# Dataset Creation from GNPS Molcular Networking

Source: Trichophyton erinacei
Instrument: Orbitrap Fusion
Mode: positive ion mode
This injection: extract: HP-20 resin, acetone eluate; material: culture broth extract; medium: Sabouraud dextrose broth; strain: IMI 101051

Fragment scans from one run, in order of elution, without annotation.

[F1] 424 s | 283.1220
- very strong, 70-100%: 239.058
- medium, 10-30%: 211.116, 223.101, 235.101, 240.023, 247.070, 265.112
- weak, 0-10%: 167.101, 195.141, 212.039, 236.103, 237.119, 248.117, 266.069

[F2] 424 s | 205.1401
- very strong, 70-100%: 188.089
- weak, 0-10%: 118.020, 175.217, 193.001

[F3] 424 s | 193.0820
- very strong, 70-100%: 189.127, 190.153
- strong, 30-70%: 168.062
- medium, 10-30%: 167.102, 178.004

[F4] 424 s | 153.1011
- very strong, 70-100%: 124.139, 125.164
- medium, 10-30%: 70.094, 97.036, 137.156
- weak, 0-10%: 94.022, 108.011, 111.039, 131.940, 137.897, 138.977, 149.065

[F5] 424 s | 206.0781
- very strong, 70-100%: 178.116, 192.173, 201.030
- strong, 30-70%: 190.121, 202.095
- medium, 10-30%: 202.807

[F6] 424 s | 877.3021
- very strong, 70-100%: 849.352
- medium, 10-30%: 463.222, 730.295, 850.314
- weak, 0-10%: 387.242, 406.173, 415.186, 560.257, 612.218, 640.224, 731.180, 848.432, 850.946, 859.354

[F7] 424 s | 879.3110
- very strong, 70-100%: 850.326
- medium, 10-30%: 731.315, 851.356
- weak, 0-10%: 388.181, 406.167, 407.200, 415.264, 416.105, 463.194, 464.172, 730.246, 732.247, 849.421, 852.194

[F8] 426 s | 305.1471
- very strong, 70-100%: 180.103
- strong, 30-70%: 277.111
- medium, 10-30%: 139.135, 152.080, 153.066, 167.118, 195.129, 208.136
- weak, 0-10%: 109.038, 125.083, 181.095, 235.109, 259.111, 278.121

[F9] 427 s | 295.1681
- very strong, 70-100%: 267.164
- strong, 30-70%: 151.138, 198.138
- medium, 10-30%: 219.144, 253.110, 268.097
- weak, 0-10%: 152.069, 177.169, 180.092, 199.181, 213.116, 226.110, 249.190, 254.095

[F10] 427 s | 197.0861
- very strong, 70-100%: 129.040
- strong, 30-70%: 86.095, 141.063
- medium, 10-30%: 84.092, 169.150
- weak, 0-10%: 101.036, 113.045, 152.041, 153.966, 155.106, 169.911, 179.081, 179.968, 191.038

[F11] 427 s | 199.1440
- very strong, 70-100%: 86.058, 136.106, 153.119
- strong, 30-70%: 171.116
- medium, 10-30%: 68.006, 129.063, 154.121, 170.144, 181.101
- weak, 0-10%: 87.050, 130.126, 142.039, 142.982, 172.179

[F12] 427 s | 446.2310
- very strong, 70-100%: 418.227
- strong, 30-70%: 276.141, 429.158
- medium, 10-30%: 299.193, 318.112, 401.161, 419.144, 428.220
- weak, 0-10%: 273.137, 277.144, 300.152, 333.129, 335.247, 361.159

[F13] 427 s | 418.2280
- very strong, 70-100%: 344.181
- strong, 30-70%: 401.232
- medium, 10-30%: 316.168, 333.205, 345.082, 400.281
- weak, 0-10%: 233.171, 271.119, 276.225, 299.104, 315.160, 317.244, 335.233, 402.288

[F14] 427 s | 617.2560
- very strong, 70-100%: 581.257, 598.254, 599.239
- strong, 30-70%: 401.058, 551.243, 580.260, 600.242
- medium, 10-30%: 411.158, 429.207, 502.154, 550.223, 563.327, 571.171, 588.274

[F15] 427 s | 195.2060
- very strong, 70-100%: 167.070
- strong, 30-70%: 168.019
- medium, 10-30%: 166.163, 177.155, 189.998
- weak, 0-10%: 142.020, 148.942, 149.996, 151.069, 152.039, 169.116, 178.082, 185.146, 191.070

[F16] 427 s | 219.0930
- very strong, 70-100%: 206.139
- strong, 30-70%: 167.830, 191.143, 215.202, 215.997, 216.929
- medium, 10-30%: 161.179, 195.133, 213.001

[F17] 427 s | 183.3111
- very strong, 70-100%: 155.185, 167.140, 168.108
- medium, 10-30%: 127.089, 178.118, 179.165
- weak, 0-10%: 70.098, 141.121, 142.066, 151.053, 154.044, 169.068, 177.152, 180.163

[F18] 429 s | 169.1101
- very strong, 70-100%: 141.117
- strong, 30-70%: 124.068
- weak, 0-10%: 69.980, 140.136, 161.972, 163.138, 164.126

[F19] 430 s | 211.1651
- very strong, 70-100%: 169.016, 193.108
- strong, 30-70%: 206.145
- medium, 10-30%: 166.956, 194.007, 205.200, 207.109
- weak, 0-10%: 133.874, 151.939, 168.013, 169.926, 182.962, 195.065, 204.066

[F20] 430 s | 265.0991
- very strong, 70-100%: 223.088, 235.036, 236.105
- strong, 30-70%: 167.003, 195.063, 211.119, 222.042, 237.096, 247.001
- medium, 10-30%: 169.047, 205.986, 224.131, 238.020, 247.973

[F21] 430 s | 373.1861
- very strong, 70-100%: 345.169
- medium, 10-30%: 302.164, 346.130
- weak, 0-10%: 169.091, 226.115, 276.110, 298.142, 299.075, 303.125, 355.214

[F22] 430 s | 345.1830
- very strong, 70-100%: 226.113
- medium, 10-30%: 169.057, 172.063, 243.112, 248.101, 271.144
- weak, 0-10%: 120.033, 141.101, 173.176, 227.164, 244.048, 272.137, 327.112, 328.189

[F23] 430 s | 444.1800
- very strong, 70-100%: 283.094, 375.125, 426.127, 427.129
- strong, 30-70%: 235.185, 272.095, 276.113, 416.164, 425.129
- medium, 10-30%: 396.126, 397.075, 398.208, 399.226, 417.165

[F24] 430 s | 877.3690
- very strong, 70-100%: 849.372
- strong, 30-70%: 730.296
- medium, 10-30%: 463.202, 850.356
- weak, 0-10%: 387.173, 406.208, 415.195, 560.250, 612.286, 640.273, 673.319, 702.336, 731.329, 859.327

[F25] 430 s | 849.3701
- very strong, 70-100%: 730.271
- strong, 30-70%: 387.237, 463.172, 731.301
- medium, 10-30%: 388.184, 406.157, 464.160, 612.286, 702.365
- weak, 0-10%: 407.286, 560.251, 613.225, 703.282, 821.389

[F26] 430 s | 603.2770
- very strong, 70-100%: 415.223
- strong, 30-70%: 387.247
- medium, 10-30%: 318.086, 388.200, 416.177, 506.171
- weak, 0-10%: 189.106, 268.077, 290.189, 336.092, 507.263, 516.196, 528.168, 585.449

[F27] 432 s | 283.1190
- very strong, 70-100%: 239.108
- medium, 10-30%: 211.145, 223.103, 235.112, 240.086, 247.067, 265.117
- weak, 0-10%: 167.096, 195.156, 212.144, 236.113, 237.103, 248.057, 266.041

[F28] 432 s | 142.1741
- very strong, 70-100%: 86.063
- strong, 30-70%: 74.086, 124.116
- medium, 10-30%: 100.071, 115.031, 115.946
- weak, 0-10%: 83.865, 113.009, 125.070, 136.863

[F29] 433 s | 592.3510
- very strong, 70-100%: 564.325, 574.277
- strong, 30-70%: 565.279
- medium, 10-30%: 311.187, 325.138, 339.208, 382.164, 393.298, 396.247, 450.232, 464.258, 479.247, 521.304, 575.303

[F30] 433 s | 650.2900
- very strong, 70-100%: 614.233
- strong, 30-70%: 462.236, 584.216, 596.277, 631.289, 632.125
- medium, 10-30%: 521.426, 574.399, 575.280, 583.183, 621.275, 622.354, 633.118
- weak, 0-10%: 613.275

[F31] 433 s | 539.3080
- very strong, 70-100%: 329.195, 464.202
- medium, 10-30%: 254.188, 272.173, 330.229, 436.381, 452.266, 465.105, 521.296
- weak, 0-10%: 154.970, 197.101, 226.161, 268.122, 437.383

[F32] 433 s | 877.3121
- very strong, 70-100%: 849.366
- strong, 30-70%: 730.304
- medium, 10-30%: 463.194, 850.330
- weak, 0-10%: 387.184, 406.224, 415.177, 560.282, 612.238, 640.278, 702.375, 731.278, 848.762, 859.256

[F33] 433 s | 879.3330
- very strong, 70-100%: 850.371
- medium, 10-30%: 731.307, 851.396
- weak, 0-10%: 406.173, 407.181, 415.168, 416.156, 463.271, 464.228, 641.267, 730.252, 732.326, 849.564, 852.398

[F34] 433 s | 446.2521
- very strong, 70-100%: 418.228
- strong, 30-70%: 276.132, 429.168
- medium, 10-30%: 299.138, 318.189, 401.241, 419.232, 428.176
- weak, 0-10%: 273.173, 277.085, 300.134, 333.174, 335.201, 361.169

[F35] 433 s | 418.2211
- very strong, 70-100%: 344.166
- strong, 30-70%: 345.216, 401.199
- medium, 10-30%: 316.176, 317.153, 333.176, 402.145
- weak, 0-10%: 233.148, 271.118, 276.109, 299.143, 315.144, 334.097, 400.232

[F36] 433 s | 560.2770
- very strong, 70-100%: 541.197, 542.191
- strong, 30-70%: 429.195, 523.263, 524.224, 543.226
- medium, 10-30%: 401.234, 428.276, 489.208, 493.244, 494.222, 515.177, 531.136, 532.183

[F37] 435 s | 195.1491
- very strong, 70-100%: 125.056
- strong, 30-70%: 166.157, 167.128, 168.076, 177.059, 190.048, 191.078
- medium, 10-30%: 69.886, 148.984, 150.122, 152.096, 152.982, 163.924, 176.131

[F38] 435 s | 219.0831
- very strong, 70-100%: 180.973, 215.969
- strong, 30-70%: 194.974, 214.182
- medium, 10-30%: 177.026, 189.066, 191.984, 210.164, 214.961, 216.869

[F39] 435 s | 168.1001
- very strong, 70-100%: 140.037
- strong, 30-70%: 162.951
- medium, 10-30%: 113.052, 141.078, 164.130
- weak, 0-10%: 70.033, 83.989, 112.019, 123.016, 125.927, 137.070, 142.079, 151.060, 160.960

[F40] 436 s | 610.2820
- very strong, 70-100%: 286.152
- strong, 30-70%: 343.151
- medium, 10-30%: 189.139, 287.134, 422.234, 592.240
- weak, 0-10%: 344.272, 394.160, 439.214, 456.249, 495.165, 496.273, 535.221, 536.142

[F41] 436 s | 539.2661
- very strong, 70-100%: 521.294
- medium, 10-30%: 511.327, 522.286
- weak, 0-10%: 238.028, 329.105, 408.162, 438.236, 477.399, 478.169, 494.181, 495.156, 503.422, 512.205, 523.092

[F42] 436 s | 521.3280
- very strong, 70-100%: 408.202
- strong, 30-70%: 493.273, 503.239
- medium, 10-30%: 238.195, 311.237, 379.242, 409.122, 419.284, 476.290, 477.254, 494.268, 504.316
- weak, 0-10%: 323.161, 391.343

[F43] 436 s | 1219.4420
- very strong, 70-100%: 1201.483
- medium, 10-30%: 1183.452, 1191.341, 1202.376
- weak, 0-10%: 754.234, 991.396, 1009.414, 1054.434, 1072.458, 1104.398, 1122.478, 1157.381, 1175.401, 1192.592

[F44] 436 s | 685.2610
- very strong, 70-100%: 667.213
- strong, 30-70%: 649.281, 666.170
- medium, 10-30%: 467.247, 496.038, 589.213, 631.122, 639.140, 640.335, 648.197, 650.211, 657.241, 668.255, 670.636

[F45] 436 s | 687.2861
- very strong, 70-100%: 669.178
- strong, 30-70%: 642.237, 668.163, 670.123
- medium, 10-30%: 459.304, 507.399, 560.196, 621.180, 641.026, 650.223, 651.263, 658.231, 659.168, 662.584

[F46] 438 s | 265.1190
- very strong, 70-100%: 223.091, 235.107
- strong, 30-70%: 195.037, 222.107, 236.109, 237.154, 247.126
- medium, 10-30%: 167.027, 169.093, 208.210, 211.137, 224.119, 238.084
- weak, 0-10%: 248.043

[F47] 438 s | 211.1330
- very strong, 70-100%: 169.086, 193.010
- strong, 30-70%: 205.127, 206.047
- medium, 10-30%: 167.011, 170.077, 194.017
- weak, 0-10%: 167.929, 181.923, 192.231, 195.047, 204.021, 207.050

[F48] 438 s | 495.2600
- very strong, 70-100%: 467.268
- strong, 30-70%: 477.247
- medium, 10-30%: 396.190, 466.248, 476.289
- weak, 0-10%: 311.241, 325.179, 339.280, 352.351, 382.205, 393.251, 450.252, 468.238, 478.013

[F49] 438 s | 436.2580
- very strong, 70-100%: 408.265
- medium, 10-30%: 226.101, 409.247, 418.193
- weak, 0-10%: 169.022, 240.164, 268.154, 294.176, 321.199, 323.208, 339.188, 349.078, 350.218, 419.253

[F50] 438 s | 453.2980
- very strong, 70-100%: 339.205
- strong, 30-70%: 311.192
- medium, 10-30%: 226.074, 285.205
- weak, 0-10%: 141.094, 143.117, 228.109, 243.971, 312.054, 339.996, 356.123, 366.264, 434.119, 435.229

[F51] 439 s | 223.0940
- very strong, 70-100%: 181.067
- strong, 30-70%: 195.137
- medium, 10-30%: 182.044, 196.042
- weak, 0-10%: 166.218, 177.074, 178.035, 180.079, 204.047, 205.051, 216.108, 217.146, 218.019, 219.005

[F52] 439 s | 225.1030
- very strong, 70-100%: 197.117
- medium, 10-30%: 182.164, 196.090
- weak, 0-10%: 141.134, 181.069, 183.134, 195.053, 197.774, 206.100, 207.143, 210.032, 218.146, 219.139, 223.084

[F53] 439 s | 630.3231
- very strong, 70-100%: 602.317, 612.288
- strong, 30-70%: 517.235
- medium, 10-30%: 431.192, 502.254, 559.225, 585.287, 603.317, 613.260
- weak, 0-10%: 318.098, 335.173, 403.160, 557.257, 573.176

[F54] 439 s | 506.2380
- very strong, 70-100%: 318.160
- medium, 10-30%: 171.039, 189.144, 319.024, 336.181, 431.119
- weak, 0-10%: 172.019, 190.098, 261.136, 273.160, 290.142, 337.095, 432.149, 488.175

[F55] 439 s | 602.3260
- very strong, 70-100%: 528.280, 585.289
- strong, 30-70%: 415.212, 457.178, 517.221, 557.201, 558.268, 586.228
- medium, 10-30%: 335.140, 344.115, 438.320, 518.255, 529.265, 559.259

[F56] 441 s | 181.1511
- very strong, 70-100%: 153.129
- strong, 30-70%: 86.088
- medium, 10-30%: 70.087
- weak, 0-10%: 68.012, 113.087, 124.116

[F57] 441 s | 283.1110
- very strong, 70-100%: 239.109
- medium, 10-30%: 211.081, 223.130, 235.147, 240.103, 247.059, 265.086
- weak, 0-10%: 167.107, 195.059, 212.005, 236.084, 237.151, 248.070, 266.078

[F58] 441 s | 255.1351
- very strong, 70-100%: 209.129, 237.064
- strong, 30-70%: 210.102, 227.042
- medium, 10-30%: 136.068, 156.906, 213.124, 226.110, 235.968
- weak, 0-10%: 169.126, 180.939, 198.168, 225.170, 228.138

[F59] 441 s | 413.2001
- very strong, 70-100%: 385.240
- strong, 30-70%: 300.142
- medium, 10-30%: 243.081, 367.208, 395.224
- weak, 0-10%: 187.111, 199.195, 227.215, 239.159, 245.246, 282.100, 284.180, 350.098, 386.127

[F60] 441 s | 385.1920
- very strong, 70-100%: 311.192
- medium, 10-30%: 283.192, 300.112, 312.189, 368.217
- weak, 0-10%: 243.144, 255.110, 272.143, 284.150, 322.212, 340.206, 367.194, 369.236
